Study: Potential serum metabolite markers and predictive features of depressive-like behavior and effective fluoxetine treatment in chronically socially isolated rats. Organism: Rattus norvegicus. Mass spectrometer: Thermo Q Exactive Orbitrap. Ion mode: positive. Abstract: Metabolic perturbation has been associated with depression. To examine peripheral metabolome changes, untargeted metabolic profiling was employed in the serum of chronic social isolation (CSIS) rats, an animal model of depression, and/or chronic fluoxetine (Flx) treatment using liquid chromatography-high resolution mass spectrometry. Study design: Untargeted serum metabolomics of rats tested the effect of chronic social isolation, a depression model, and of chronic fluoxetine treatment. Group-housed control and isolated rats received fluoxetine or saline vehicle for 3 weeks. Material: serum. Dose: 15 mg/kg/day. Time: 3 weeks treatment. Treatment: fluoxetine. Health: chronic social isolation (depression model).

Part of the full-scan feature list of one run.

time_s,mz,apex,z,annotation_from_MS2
608,118.081,1.1e7,1,
611,83.060,7.1e7,-,C4H7N2+
611,70.065,1.2e7,-,
611,140.068,4.6e6,-,
611,257.146,4.6e6,-,
611,156.042,2.5e6,-,
614,116.070,8.7e8,1,C5H10NO2+
614,122.084,5.1e7,-,
614,231.133,3.3e6,-,C10H19N2O4+
614,117.067,3.3e6,-,
614,75.075,3.0e6,-,
614,71.068,2.6e6,-,
614,121.081,1.7e6,-,
617,104.070,1.5e7,-,
617,160.096,7.7e6,-,
617,104.107,2.4e6,1,
621,105.074,3.5e6,-,
621,60.056,2.7e6,-,
624,83.060,7.4e7,-,
624,84.911,3.6e6,-,
624,95.060,3.2e6,-,C5H7N2+
624,79.990,1.8e6,-,
627,156.042,1.5e7,1,
631,81.045,6.2e6,-,
631,162.112,2.2e6,-,C7H16NO3+
631,182.058,2.1e6,1,
637,122.924,6.2e7,1,
637,79.990,5.4e7,1,
637,290.846,4.0e7,1,
637,206.885,2.8e7,1,
637,458.769,1.2e7,1,
637,542.730,8.4e6,1,
637,374.808,7.7e6,1,
637,626.691,4.1e6,1,
637,710.652,2.5e6,-,
637,712.650,1.7e6,-,
647,265.111,1.7e7,1,Thiamine; C12H17N4OS [M]+
647,238.099,1.1e7,1,Ketamine; C13H16ClNO [M+H]+
647,81.045,7.3e6,1,C4H5N2+
647,122.071,6.9e6,1,
647,144.048,3.3e6,1,
651,229.154,7.3e6,-,C11H21N2O3+
651,182.985,3.5e6,-,
651,200.068,2.8e6,-,
654,117.066,2.1e6,-,C4H9N2O2+
657,162.112,1.8e9,1,C7H16NO3+
657,323.216,1.2e7,-,
657,163.109,6.9e6,-,
657,189.123,2.5e6,-,
657,103.039,2.5e6,-,
657,247.139,2.2e6,-,C9H19N4O4+
657,102.091,2.1e6,-,
660,83.060,8.6e7,-,
663,157.097,6.6e6,-,C7H13N2O2+
663,90.055,3.4e6,-,
667,184.094,2.8e6,-,
670,169.986,2.7e7,-,
670,148.004,5.2e6,-,
673,362.926,7.0e7,1,
673,430.913,6.6e7,1,
673,498.900,4.6e7,1,
673,566.888,3.4e7,1,
673,634.875,2.7e7,1,
673,702.862,1.9e7,1,
673,305.960,1.3e7,-,
673,770.849,1.3e7,1,
673,838.836,9.6e6,1,
673,237.973,7.0e6,-,
673,126.022,6.4e6,-,
673,373.947,6.2e6,-,
673,441.935,5.8e6,-,
673,509.922,5.2e6,-,
673,211.012,4.9e6,-,
673,577.909,4.2e6,-,
673,645.897,3.4e6,-,
673,512.916,3.2e6,-,
673,580.903,2.9e6,1,
673,172.979,2.7e6,-,
673,713.884,2.6e6,-,
673,648.890,2.6e6,1,
673,64.018,2.6e6,-,
673,199.990,2.4e6,-,
673,176.029,2.1e6,-,
673,716.878,1.7e6,-,
676,64.016,2.9e8,1,
676,105.042,2.3e8,1,
676,226.951,2.2e8,1,
676,90.977,1.4e8,1,
676,294.938,4.8e7,1,
676,132.003,3.8e7,1,
676,240.967,6.6e6,1,
676,444.929,4.2e6,-,
676,376.941,3.9e6,1,
676,135.003,3.7e6,-,
676,308.954,2.4e6,1,
676,270.977,2.2e6,-,
676,159.967,1.9e6,-,
676,106.039,1.8e6,-,
680,64.016,3.1e8,1,
680,90.055,6.1e7,1,
680,134.019,3.9e7,-,
680,269.993,2.2e7,-,
680,300.003,1.8e7,-,
680,120.065,9.6e6,1,C4H10NO3+
680,473.955,8.0e6,-,
680,405.968,7.3e6,-,
680,367.991,6.2e6,-,
680,435.978,6.0e6,-,
680,541.942,5.9e6,-,
680,232.016,5.7e6,-,
680,503.966,5.4e6,-,
680,337.980,5.1e6,-,
680,609.930,4.6e6,-,
680,571.953,4.1e6,-,
680,677.917,3.6e6,-,
680,639.940,3.1e6,-,
680,202.006,3.0e6,-,
680,745.904,2.9e6,-,
680,165.032,2.4e6,-,
680,813.891,2.4e6,-,
680,707.927,2.3e6,-,
680,132.102,1.9e6,-,
680,175.045,1.7e6,-,
686,64.016,3.5e8,1,
686,133.080,7.3e6,-,
686,312.015,6.4e6,-,
686,219.071,5.3e6,-,
686,197.089,4.3e6,-,
686,244.028,3.8e6,-,
686,175.107,2.2e6,-,
689,804.843,3.1e6,1,
689,144.102,2.1e6,-,
692,668.869,3.0e6,1,
692,736.856,3.0e6,1,
692,872.830,2.0e6,1,
696,153.991,1.9e6,-,
699,105.042,1.5e8,-,
699,83.060,7.1e7,-,C4H7N2+
699,158.964,6.4e7,-,
699,132.102,2.6e6,-,C6H14NO2+
702,214.006,1.4e7,1,
702,192.024,1.1e7,1,
702,281.993,1.1e7,-,
702,118.061,8.3e6,-,
702,349.980,5.0e6,-,
702,417.968,4.9e6,-,
702,162.025,4.5e6,-,
702,485.955,4.1e6,-,
702,553.942,2.9e6,-,
702,621.929,2.3e6,-,
702,689.917,2.0e6,-,
706,129.066,5.5e7,1,C5H9N2O2+
706,173.029,1.8e7,-,
706,309.004,4.1e6,-,
712,64.016,7.4e7,-,
712,81.045,6.3e6,-,C4H5N2+
715,64.016,7.0e7,-,
715,327.014,1.1e7,-,
715,395.002,5.2e6,-,
715,230.095,2.8e6,1,Ergothioneine; C9H16N3O2S [M]+
715,116.070,2.8e6,-,
715,252.077,2.1e6,-,
719,191.040,1.1e8,1,
719,83.060,7.7e7,1,C4H7N2+
719,259.027,8.7e6,-,
719,427.078,5.8e6,-,
719,76.039,4.3e6,1,
722,147.076,1.8e8,1,Glutamine; C5H10N2O3 [M+H]+
722,130.050,1.2e8,1,
722,359.091,1.6e7,-,
722,171.076,1.0e7,1,
722,84.044,9.5e6,1,C4H6NO+
722,337.109,7.3e6,-,
722,120.003,4.7e6,-,
722,151.047,2.5e6,-,
722,101.071,1.8e6,-,
722,170.061,1.8e6,-,
725,132.102,2.6e6,-,C6H14NO2+
725,188.035,2.0e6,-,
725,210.017,1.8e6,-,
728,118.086,5.8e6,1,
732,133.061,2.6e7,1,
732,150.014,6.9e6,1,
732,177.024,4.9e6,-,
732,100.076,2.8e6,-,
735,106.050,6.5e7,1,C3H7NO3 [M+H]+
735,83.060,6.2e7,1,
735,212.100,6.4e6,-,
735,190.118,3.7e6,1,
735,110.057,3.1e6,-,
735,60.045,2.1e6,-,
751,81.045,6.6e6,-,
755,229.118,2.2e6,1,
758,205.082,4.0e6,1,Glutamylglycine; C7H12N2O5 [M+H]+
761,83.060,6.1e7,-,
764,176.103,5.2e7,1,Citrulline; C6H13N3O3 [M+H]+
764,159.076,3.4e7,1,
764,198.085,1.7e7,1,
764,113.071,3.0e6,-,C5H9N2O+
781,403.229,2.4e6,1,
781,216.063,2.0e6,-,
784,276.118,4.8e6,1,C10H18N3O6+
784,100.076,2.9e6,-,
797,83.060,6.4e7,-,
801,255.064,4.4e6,-,
801,184.144,1.7e6,1,C9H18N3O+
807,83.060,5.9e7,-,
814,632.816,3.3e6,2,
824,100.075,3.5e6,-,
834,245.185,2.7e6,1,C12H25N2O3+
837,258.109,2.3e8,1,C8H21NO6P+
837,83.060,1.0e8,1,
837,280.091,2.7e7,1,
837,537.193,9.9e6,1,C16H40N2NaO12P2+
837,81.045,7.3e6,1,
837,515.211,5.1e6,1,C16H41N2O12P2+
837,104.107,3.9e6,1,C5H14NO+
837,95.060,2.9e6,-,C5H7N2+
837,184.073,2.6e6,1,C5H15NO4P+
837,74.096,1.8e6,-,
840,83.060,8.1e7,1,
844,118.086,2.9e6,-,
864,81.045,6.1e6,-,C4H5N2+
867,84.064,3.0e6,-,
870,245.185,2.6e6,1,C12H25N2O3+
877,100.076,4.4e6,-,C5H10NO+
883,83.060,6.2e7,-,
886,74.096,1.7e6,-,
890,151.035,4.7e6,1,
893,203.150,1.3e7,1,C8H18N4O2 [M+H]+
923,188.139,2.1e7,1,NIL; C8H17N3O2 [M+H]+
923,118.086,2.6e6,-,C5H12NO2+
923,74.096,2.2e6,-,
923,104.107,1.9e6,-,C5H14NO [M]+
923,123.085,1.9e6,-,
929,83.060,6.3e7,1,
942,132.102,2.0e6,-,C6H14NO2+
946,174.123,2.5e6,1,NIO; C7H15N3O2 [M+H]+
956,170.092,1.7e7,1,
956,189.134,5.3e6,1,C7H17N4O2+
956,124.087,4.1e6,1,
962,110.071,4.0e6,-,C5H8N3+
969,156.076,1.9e8,1,
969,83.060,8.4e7,1,
969,110.071,4.3e7,1,C5H8N3+
969,165.088,3.8e7,1,
969,118.079,1.2e7,-,
969,81.045,6.0e6,1,
969,178.058,4.1e6,1,
969,100.075,3.4e6,-,
969,157.073,1.9e6,1,
969,164.084,1.7e6,-,
982,161.128,1.2e7,1,N-Methyllysine; C7H16N2O2 [M+H]+
985,175.143,1.2e7,1,C8H19N2O2+
985,81.045,5.4e6,-,
985,100.075,3.3e6,-,
985,130.086,2.4e6,1,C6H12NO2+
988,349.229,5.6e6,1,C12H29N8O4+
988,116.070,3.5e6,-,C5H10NO2+
988,197.100,3.1e6,1,
988,175.127,2.2e6,-,
988,175.125,1.8e6,-,
991,175.119,2.8e8,1,Arginine; C6H14N4O2 [M+H]+
991,185.127,1.8e7,-,
991,130.097,4.3e6,1,
991,176.116,4.1e6,1,
991,158.092,3.8e6,1,
998,170.092,2.8e7,1,C7H12N3O2+
998,182.985,4.7e6,1,
998,191.139,2.8e6,1,C8H19N2O3+
998,197.000,2.1e6,-,
1005,302.134,2.4e6,-,C12H20N3O6+
1005,74.096,2.0e6,-,
1011,84.081,1.5e7,1,C5H10N+
1014,147.113,2.9e8,1,
1014,130.086,1.5e8,1,C6H12NO2+
1014,148.116,2.0e7,1,
1014,131.089,9.5e6,1,
1014,155.127,9.4e6,-,
1014,129.102,5.4e6,1,
1014,81.045,5.1e6,-,
1014,137.103,4.0e6,-,
1024,246.181,7.7e6,1,
1024,81.045,5.1e6,-,C4H5N2+
1028,95.060,1.9e6,-,C5H7N2+
1034,133.097,4.3e7,1,
1034,116.070,2.4e7,1,C5H10NO2+
1034,115.086,4.5e6,1,
1034,134.100,2.3e6,1,
1038,189.160,8.4e7,1,
1038,83.060,6.8e7,1,C4H7N2+
1047,81.045,4.7e6,-,
1071,74.096,2.1e6,-,
1074,83.060,4.2e7,-,
1077,81.045,4.4e6,-,
1081,123.085,2.0e6,-,
1084,83.060,4.7e7,-,
1084,74.096,2.0e6,-,
1087,309.165,3.0e6,1,
1094,83.060,3.4e7,-,
1100,83.060,4.8e7,-,
1100,100.076,3.6e6,-,C5H10NO+
1117,74.096,2.0e6,-,
1127,81.045,4.3e6,1,
1127,100.076,3.8e6,-,C5H10NO+
1127,74.096,2.3e6,-,
1127,84.064,2.2e6,-,
1130,123.085,2.2e6,-,
1150,74.096,2.0e6,-,
1153,123.085,2.2e6,-,
1153,188.175,2.1e6,1,
1160,100.075,3.5e6,-,C5H10NO+
1170,81.045,4.4e6,1,
1170,74.096,2.3e6,-,
1176,83.060,4.3e7,1,C4H7N2+
1176,95.060,2.7e6,-,
1183,112.087,2.9e7,1,Histamine; C5H9N3 [M+H]+
1186,95.060,3.8e6,-,C5H7N2+
1193,83.060,4.8e7,1,
1193,81.045,3.9e6,-,
1196,167.012,7.1e6,1,
1199,123.085,2.2e6,-,
1202,81.045,4.1e6,-,
1202,100.076,3.8e6,-,C5H10NO+
1202,181.028,2.3e6,1,
1202,208.039,1.9e6,1,
1212,83.060,3.6e7,-,
1219,74.096,2.0e6,-,
1222,83.060,4.8e7,-,
1229,83.060,4.1e7,-,
1229,81.045,3.6e6,-,C4H5N2+
1232,100.076,3.8e6,-,C5H10NO+
1245,81.045,3.8e6,-,C4H5N2+
1252,74.096,2.3e6,-,
1255,83.060,5.1e7,1,
1255,100.076,6.0e6,-,C5H10NO+
1265,74.096,2.1e6,-,
1275,81.045,3.8e6,-,
1284,83.060,4.2e7,1,
1288,89.107,2.5e6,1,
1291,72.081,3.0e6,1,
1327,83.060,4.9e7,-,
1337,83.060,4.9e7,-,
1337,81.045,4.1e6,-,
1363,83.060,5.1e7,-,
1370,104.107,1.7e6,-,C5H14NO [M]+
1373,182.985,8.4e6,1,
1373,100.075,4.6e6,-,C5H10NO+
1373,123.085,2.5e6,1,
1373,74.096,2.4e6,1,
1377,197.000,4.9e6,1,
1377,81.045,4.3e6,1,
1377,154.990,3.2e6,1,
1377,84.064,2.6e6,-,
1387,104.107,1.8e6,-,
1397,83.060,4.6e7,-,
1397,74.096,2.3e6,-,
1407,83.060,5.0e7,-,
1413,123.085,2.4e6,-,
1413,74.096,2.3e6,-,
1417,83.060,5.0e7,-,
1460,74.096,2.0e6,-,
1473,81.045,4.9e6,-,C4H5N2+
1476,83.060,4.8e7,-,
1490,100.076,4.0e6,-,C5H10NO+
1499,83.060,5.3e7,1,
1516,81.045,5.3e6,-,
1516,123.085,1.8e6,-,
1519,95.060,2.2e6,-,
1532,100.076,3.2e6,-,C5H10NO+
1546,83.060,5.9e7,-,
1552,74.096,2.1e6,-,
1559,81.045,5.8e6,1,
1566,104.107,2.0e6,-,C5H14NO [M]+
1576,83.060,5.6e7,-,
1582,81.045,7.0e6,-,
1592,83.060,6.2e7,-,
1599,95.060,2.8e6,-,C5H7N2+
1606,83.060,5.9e7,-,
1625,83.060,6.3e7,-,
1629,95.060,3.1e6,-,C5H7N2+
1652,83.060,7.4e7,-,
1652,100.076,3.9e6,-,C5H10NO+
1665,100.075,5.8e6,1,
1665,95.060,3.0e6,-,C5H7N2+
1665,104.107,2.8e6,-,C5H14NO [M]+
1675,100.075,6.4e6,1,C5H10NO+
1678,95.060,3.1e6,-,C5H7N2+
1682,83.060,9.1e7,1,
1682,81.045,7.4e6,-,
1705,83.060,1.1e8,-,
1715,81.045,7.5e6,1,
1722,61.040,1.7e6,-,
1726,83.060,9.3e7,1,
1732,83.060,1.1e8,-,
1746,83.060,1.1e8,1,
1746,81.045,6.2e6,-,
1746,95.060,2.7e6,-,C5H7N2+
1783,81.045,5.5e6,1,C4H5N2+
1787,83.060,6.6e7,-,
